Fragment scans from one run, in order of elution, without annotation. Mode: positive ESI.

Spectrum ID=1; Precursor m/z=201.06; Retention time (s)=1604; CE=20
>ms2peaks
101.01/81
119.02/100
137.03/49

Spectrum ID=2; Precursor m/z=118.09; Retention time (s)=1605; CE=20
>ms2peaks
118.09/100

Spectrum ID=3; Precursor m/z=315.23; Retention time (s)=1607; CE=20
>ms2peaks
315.24/100

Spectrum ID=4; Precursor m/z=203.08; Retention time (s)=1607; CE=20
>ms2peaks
101.01/100
119.02/90
137.03/57

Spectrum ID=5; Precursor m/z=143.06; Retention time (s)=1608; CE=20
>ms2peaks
83.03/100

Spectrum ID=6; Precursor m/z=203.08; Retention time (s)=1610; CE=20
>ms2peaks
101.01/83
119.02/100
137.03/55

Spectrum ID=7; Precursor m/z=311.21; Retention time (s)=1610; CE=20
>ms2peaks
311.21/100

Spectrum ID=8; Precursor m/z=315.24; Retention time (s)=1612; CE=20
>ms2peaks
315.24/100

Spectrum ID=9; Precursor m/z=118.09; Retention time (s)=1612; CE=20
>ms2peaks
118.09/100

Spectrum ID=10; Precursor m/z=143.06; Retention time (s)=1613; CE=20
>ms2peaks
83.03/100

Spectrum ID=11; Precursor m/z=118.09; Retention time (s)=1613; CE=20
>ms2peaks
118.09/100

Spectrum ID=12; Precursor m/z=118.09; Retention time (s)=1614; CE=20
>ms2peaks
118.09/100

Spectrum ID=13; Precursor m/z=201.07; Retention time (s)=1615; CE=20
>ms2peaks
101.01/63
119.02/100
137.03/60
159.06/28

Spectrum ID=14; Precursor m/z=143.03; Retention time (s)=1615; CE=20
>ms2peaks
83.03/100
101.01/50

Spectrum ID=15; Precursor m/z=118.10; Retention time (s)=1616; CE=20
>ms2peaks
118.09/100

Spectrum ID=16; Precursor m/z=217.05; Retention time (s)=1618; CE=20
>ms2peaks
98.98/100
116.99/33

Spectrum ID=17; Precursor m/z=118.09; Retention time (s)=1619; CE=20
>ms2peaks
118.09/100

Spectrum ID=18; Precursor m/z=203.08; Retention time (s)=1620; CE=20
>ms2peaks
101.01/77
119.02/100
137.03/51

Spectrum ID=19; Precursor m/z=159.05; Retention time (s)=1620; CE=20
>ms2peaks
98.98/100

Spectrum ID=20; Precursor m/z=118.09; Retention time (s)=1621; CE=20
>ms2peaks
118.09/100

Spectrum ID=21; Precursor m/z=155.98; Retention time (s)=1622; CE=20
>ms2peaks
98.98/100

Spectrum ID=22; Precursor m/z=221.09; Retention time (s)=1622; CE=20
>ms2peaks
98.98/100

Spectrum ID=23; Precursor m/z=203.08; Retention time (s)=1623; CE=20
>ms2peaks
101.01/97
119.02/100
137.03/70

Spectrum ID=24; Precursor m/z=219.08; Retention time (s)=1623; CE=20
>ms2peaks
98.98/100

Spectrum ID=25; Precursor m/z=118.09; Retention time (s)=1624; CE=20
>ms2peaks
118.09/100

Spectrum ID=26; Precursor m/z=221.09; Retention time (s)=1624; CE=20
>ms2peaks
98.98/100

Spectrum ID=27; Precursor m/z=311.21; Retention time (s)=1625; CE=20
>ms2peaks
311.21/100

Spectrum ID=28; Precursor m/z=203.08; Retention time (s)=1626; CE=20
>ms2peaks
101.01/80
119.02/100
137.03/59

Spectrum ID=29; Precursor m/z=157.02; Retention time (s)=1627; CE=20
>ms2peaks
98.98/100

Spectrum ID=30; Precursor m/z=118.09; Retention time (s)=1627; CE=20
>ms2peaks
118.09/100

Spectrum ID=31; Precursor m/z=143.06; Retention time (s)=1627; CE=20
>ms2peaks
83.03/100
101.01/40

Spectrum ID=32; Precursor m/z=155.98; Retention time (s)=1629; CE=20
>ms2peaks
98.98/100

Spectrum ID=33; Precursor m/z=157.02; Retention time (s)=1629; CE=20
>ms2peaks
98.98/100

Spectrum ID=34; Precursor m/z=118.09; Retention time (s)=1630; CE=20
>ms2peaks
118.09/100

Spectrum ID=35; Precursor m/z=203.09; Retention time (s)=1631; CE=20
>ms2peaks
101.01/100
119.02/89
137.04/50

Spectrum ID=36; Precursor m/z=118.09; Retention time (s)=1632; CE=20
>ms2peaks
118.09/100

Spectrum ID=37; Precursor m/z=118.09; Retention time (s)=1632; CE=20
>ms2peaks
118.09/100

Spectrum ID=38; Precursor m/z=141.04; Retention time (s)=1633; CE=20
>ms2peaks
83.03/100

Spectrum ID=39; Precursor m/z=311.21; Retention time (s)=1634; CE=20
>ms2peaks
311.21/100

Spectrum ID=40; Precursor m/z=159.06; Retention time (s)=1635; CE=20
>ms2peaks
98.98/100

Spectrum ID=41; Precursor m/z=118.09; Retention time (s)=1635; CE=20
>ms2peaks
118.09/100

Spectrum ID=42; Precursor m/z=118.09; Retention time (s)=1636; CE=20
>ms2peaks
118.09/100

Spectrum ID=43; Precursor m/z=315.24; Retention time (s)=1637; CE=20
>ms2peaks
315.24/100

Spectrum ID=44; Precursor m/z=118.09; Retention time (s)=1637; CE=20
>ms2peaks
118.09/100

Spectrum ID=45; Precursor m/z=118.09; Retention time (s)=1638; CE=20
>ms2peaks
118.09/100

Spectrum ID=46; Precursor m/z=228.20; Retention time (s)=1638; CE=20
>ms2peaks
95.09/100

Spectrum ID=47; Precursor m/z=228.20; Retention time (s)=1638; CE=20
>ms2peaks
81.07/46
95.09/100
109.11/54

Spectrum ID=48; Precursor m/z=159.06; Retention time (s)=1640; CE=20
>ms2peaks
98.98/100

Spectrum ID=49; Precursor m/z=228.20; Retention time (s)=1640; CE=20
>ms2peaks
81.07/40
95.09/100
109.11/40

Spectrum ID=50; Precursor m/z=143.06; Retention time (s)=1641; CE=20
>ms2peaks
83.03/100

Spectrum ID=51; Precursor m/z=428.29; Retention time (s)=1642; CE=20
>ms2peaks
313.28/92
393.25/100

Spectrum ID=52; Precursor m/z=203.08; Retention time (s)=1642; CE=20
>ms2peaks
101.01/100
119.03/64
137.04/35

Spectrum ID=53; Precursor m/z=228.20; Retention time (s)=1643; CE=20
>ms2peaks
67.06/52
81.07/49
83.09/50
95.09/100
109.11/64
175.15/40

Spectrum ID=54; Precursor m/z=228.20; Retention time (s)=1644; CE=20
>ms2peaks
67.06/49
69.07/32
81.07/48
83.09/33
95.09/100
97.10/30
109.11/58
175.16/24

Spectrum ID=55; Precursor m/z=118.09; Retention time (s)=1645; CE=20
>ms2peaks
118.09/100

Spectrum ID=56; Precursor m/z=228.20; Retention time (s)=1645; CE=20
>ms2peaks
67.06/52
69.07/20
81.07/57
83.09/47
95.09/100
97.11/29
109.11/59
175.15/30

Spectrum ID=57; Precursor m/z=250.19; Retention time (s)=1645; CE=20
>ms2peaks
250.18/100

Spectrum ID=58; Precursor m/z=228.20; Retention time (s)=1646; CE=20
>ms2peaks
67.06/39
69.07/24
81.07/36
83.09/30
95.09/100
97.11/19
109.11/39
175.15/19
193.16/12

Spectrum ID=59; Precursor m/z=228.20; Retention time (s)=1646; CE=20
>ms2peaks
67.06/29
69.07/27
81.07/62
83.09/33
95.09/100
97.11/25
109.11/38
111.09/15
175.15/32

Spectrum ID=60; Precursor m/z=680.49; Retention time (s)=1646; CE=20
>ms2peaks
607.40/20
663.46/100
664.47/54

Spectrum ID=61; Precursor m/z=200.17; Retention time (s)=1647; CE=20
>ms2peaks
81.07/60
95.09/91
101.01/100
119.02/83

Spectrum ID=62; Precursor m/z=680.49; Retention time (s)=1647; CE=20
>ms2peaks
607.40/25
608.40/15
663.46/100
664.46/73
665.47/16

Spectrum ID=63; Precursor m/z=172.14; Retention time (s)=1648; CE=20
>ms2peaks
67.06/100

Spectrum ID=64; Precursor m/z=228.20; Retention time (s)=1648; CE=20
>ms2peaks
67.06/35
69.07/18
81.07/44
83.09/31
93.07/11
95.09/100
97.11/26
109.11/55
175.15/15
193.16/12

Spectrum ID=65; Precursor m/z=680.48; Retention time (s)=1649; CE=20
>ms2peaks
607.40/28
663.46/100
664.47/66

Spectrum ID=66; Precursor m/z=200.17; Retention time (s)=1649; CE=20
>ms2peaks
81.07/85
95.09/100
119.02/99

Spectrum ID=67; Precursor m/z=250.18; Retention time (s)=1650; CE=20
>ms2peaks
250.18/100

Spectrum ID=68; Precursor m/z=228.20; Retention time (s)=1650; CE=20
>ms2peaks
67.06/43
69.07/23
81.07/39
83.09/48
95.09/100
96.09/12
97.11/20
109.11/46
175.15/25
193.16/12

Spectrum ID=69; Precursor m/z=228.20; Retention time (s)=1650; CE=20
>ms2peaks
67.06/38
69.07/30
81.07/44
83.09/52
93.07/19
95.09/100
97.11/26
109.11/67
111.08/14
175.16/23

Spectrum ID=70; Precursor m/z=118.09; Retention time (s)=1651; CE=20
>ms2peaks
118.09/100

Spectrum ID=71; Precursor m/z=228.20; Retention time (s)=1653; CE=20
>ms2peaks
67.06/40
69.07/21
81.07/38
83.09/34
95.09/100
97.11/19
109.11/49
123.12/12
175.15/21
193.17/14

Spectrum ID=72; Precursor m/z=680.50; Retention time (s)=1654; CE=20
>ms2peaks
607.40/25
663.46/100
664.47/37

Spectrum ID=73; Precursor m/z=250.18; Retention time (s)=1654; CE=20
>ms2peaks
250.18/100

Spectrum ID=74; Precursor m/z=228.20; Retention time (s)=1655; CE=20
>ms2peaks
67.06/33
69.07/16
81.07/38
83.09/37
93.07/13
95.09/100
97.11/18
109.11/50
175.15/21
193.17/12

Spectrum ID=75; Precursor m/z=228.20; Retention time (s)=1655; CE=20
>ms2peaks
67.06/36
69.07/32
81.07/48
83.09/27
95.09/100
97.10/21
109.11/60
123.12/13
175.15/24
193.17/17

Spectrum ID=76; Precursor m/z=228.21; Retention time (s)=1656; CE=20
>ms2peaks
67.06/45
69.07/23
71.05/11
81.07/60
83.09/41
93.07/12
95.09/100
97.11/22
109.11/56
175.15/31

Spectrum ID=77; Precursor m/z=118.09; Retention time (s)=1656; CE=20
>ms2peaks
118.09/100

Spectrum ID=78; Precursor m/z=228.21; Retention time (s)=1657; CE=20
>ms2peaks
67.06/55
69.07/38
81.07/59
83.09/47
93.07/15
95.09/100
97.11/36
109.11/56
175.15/27
193.17/21

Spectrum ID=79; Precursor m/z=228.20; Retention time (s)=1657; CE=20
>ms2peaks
67.06/46
69.07/23
81.07/46
83.09/44
95.09/100
97.11/24
109.11/68
175.15/25

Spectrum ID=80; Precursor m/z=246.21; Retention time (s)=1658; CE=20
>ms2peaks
246.21/100

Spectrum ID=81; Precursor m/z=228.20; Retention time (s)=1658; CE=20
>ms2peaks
67.06/42
69.07/22
81.07/47
83.09/44
95.09/100
96.09/12
97.11/21
109.11/52
111.09/11
175.15/25

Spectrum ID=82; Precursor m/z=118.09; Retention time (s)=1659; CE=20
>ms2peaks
118.09/100

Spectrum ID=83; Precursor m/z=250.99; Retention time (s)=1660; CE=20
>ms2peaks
250.19/100

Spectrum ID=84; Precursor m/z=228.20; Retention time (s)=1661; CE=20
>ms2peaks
67.06/38
69.07/17
81.07/44
83.09/52
93.07/13
95.09/100
97.10/32
109.11/70
175.15/27
193.17/13

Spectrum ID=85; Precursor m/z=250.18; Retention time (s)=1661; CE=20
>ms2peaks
250.18/100

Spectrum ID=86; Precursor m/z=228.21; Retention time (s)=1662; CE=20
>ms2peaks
67.06/28
69.07/16
81.07/36
83.09/32
93.07/12
95.09/100
97.11/15
107.09/10
109.11/51
175.15/12

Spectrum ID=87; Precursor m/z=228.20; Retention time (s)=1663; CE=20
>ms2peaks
67.06/44
69.07/20
71.05/10
81.07/29
83.09/28
95.09/100
97.11/14
109.11/51
175.16/18
193.17/10

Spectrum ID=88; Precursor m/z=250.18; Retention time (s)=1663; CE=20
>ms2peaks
250.18/100

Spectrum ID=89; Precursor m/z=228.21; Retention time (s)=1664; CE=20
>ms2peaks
67.06/39
69.07/12
81.07/45
83.09/50
95.09/100
97.10/23
109.11/48
123.12/12
175.15/20
193.17/12

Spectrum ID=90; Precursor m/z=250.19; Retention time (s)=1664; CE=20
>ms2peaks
250.18/100

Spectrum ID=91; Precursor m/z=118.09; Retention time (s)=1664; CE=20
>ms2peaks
118.09/100

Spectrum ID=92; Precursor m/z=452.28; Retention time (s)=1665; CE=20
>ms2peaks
155.02/100
263.24/49
337.28/81
339.30/46
417.25/59
419.26/56

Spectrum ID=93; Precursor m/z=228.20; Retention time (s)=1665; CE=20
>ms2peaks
67.06/45
69.07/27
81.07/43
83.09/27
95.09/100
97.11/16
109.11/60
151.15/11
175.15/22

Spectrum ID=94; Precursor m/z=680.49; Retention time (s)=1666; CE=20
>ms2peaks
607.40/22
663.46/100
664.47/46

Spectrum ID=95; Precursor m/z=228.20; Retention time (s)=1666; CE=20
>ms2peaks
67.06/51
69.07/25
81.07/59
83.09/38
93.07/13
95.09/100
97.11/29
109.11/57
123.12/11
175.15/24

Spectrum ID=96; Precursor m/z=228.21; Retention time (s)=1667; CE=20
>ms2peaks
67.06/53
69.07/33
81.07/46
83.09/36
85.07/13
95.09/100
97.11/36
109.11/55
175.15/25
193.16/12

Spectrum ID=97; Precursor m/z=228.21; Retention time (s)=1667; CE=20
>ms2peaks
67.06/31
69.07/24
81.07/54
83.09/48
95.09/100
97.11/26
109.11/67
133.11/11
175.15/24
193.17/14

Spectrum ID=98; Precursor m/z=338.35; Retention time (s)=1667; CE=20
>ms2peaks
338.35/100

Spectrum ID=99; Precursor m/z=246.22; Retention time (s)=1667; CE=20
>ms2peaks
246.21/100

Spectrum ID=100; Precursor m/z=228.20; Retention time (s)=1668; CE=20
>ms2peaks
67.06/25
69.07/16
81.07/33
83.09/34
93.07/10
95.09/100
97.11/16
109.11/47
175.15/21
193.16/12

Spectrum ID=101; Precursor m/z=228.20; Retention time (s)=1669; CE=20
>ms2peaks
67.06/49
69.07/15
81.07/49
83.09/43
85.07/13
95.09/100
97.11/30
109.11/43
175.15/19
193.17/19

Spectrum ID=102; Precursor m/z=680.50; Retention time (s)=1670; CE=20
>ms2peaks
663.46/100
664.47/59

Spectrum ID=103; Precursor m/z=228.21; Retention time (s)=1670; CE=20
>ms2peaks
67.06/38
69.07/18
81.07/52
83.09/38
95.09/100
97.07/13
97.11/23
109.11/54
175.15/19
193.17/15

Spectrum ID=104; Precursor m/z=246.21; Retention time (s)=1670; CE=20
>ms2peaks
246.21/100

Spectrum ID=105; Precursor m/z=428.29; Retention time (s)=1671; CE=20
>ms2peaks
155.02/35
313.28/72
314.28/25
393.25/100

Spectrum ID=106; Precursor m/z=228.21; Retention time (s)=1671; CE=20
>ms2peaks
67.06/44
69.07/18
81.07/36
83.09/39
95.09/100
97.11/19
109.11/54
151.15/11
175.15/25
193.16/14

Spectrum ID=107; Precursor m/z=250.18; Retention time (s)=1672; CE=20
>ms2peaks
149.03/70
250.18/100

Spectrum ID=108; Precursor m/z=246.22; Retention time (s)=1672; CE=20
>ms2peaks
246.21/100

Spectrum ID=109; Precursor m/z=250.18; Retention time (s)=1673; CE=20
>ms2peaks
250.18/100

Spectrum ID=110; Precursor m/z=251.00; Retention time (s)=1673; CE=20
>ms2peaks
250.18/100

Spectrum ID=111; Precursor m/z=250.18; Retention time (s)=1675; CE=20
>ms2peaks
250.18/100

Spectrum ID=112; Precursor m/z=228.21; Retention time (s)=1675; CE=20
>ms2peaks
67.06/47
69.07/22
81.07/45
83.09/29
95.09/100
97.11/27
109.11/44
123.12/13
175.15/23
193.16/19

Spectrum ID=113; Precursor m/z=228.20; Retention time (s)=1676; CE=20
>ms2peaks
67.06/34
69.07/16
81.07/39
83.09/31
95.09/100
97.11/16
109.11/47
123.12/16
175.15/21
193.16/14

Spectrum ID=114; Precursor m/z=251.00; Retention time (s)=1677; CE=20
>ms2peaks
250.18/100

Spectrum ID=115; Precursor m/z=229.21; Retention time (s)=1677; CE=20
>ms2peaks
67.06/71
69.07/26
71.05/15
81.07/57
83.09/50
93.07/14
95.09/100
97.11/35
109.11/78
175.15/30

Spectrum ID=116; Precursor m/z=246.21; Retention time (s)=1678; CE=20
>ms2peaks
246.21/100

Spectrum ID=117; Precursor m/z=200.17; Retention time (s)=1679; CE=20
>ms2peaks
81.07/75
95.09/100

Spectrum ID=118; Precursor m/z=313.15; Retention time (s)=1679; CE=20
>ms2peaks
91.06/100
149.03/55

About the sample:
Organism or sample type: Homo sapiens
Mass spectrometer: Bruker Impact II QqTOF
Study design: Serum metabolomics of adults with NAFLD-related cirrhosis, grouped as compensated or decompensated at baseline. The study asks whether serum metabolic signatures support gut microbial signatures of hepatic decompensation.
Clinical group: compensated NAFLD-related cirrhosis
Material: serum
Method: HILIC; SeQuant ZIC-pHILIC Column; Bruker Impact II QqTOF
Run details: chromatography: HILIC; SeQuant ZIC-pHILIC Column
Project: Cirrhosis-related metabolomics study
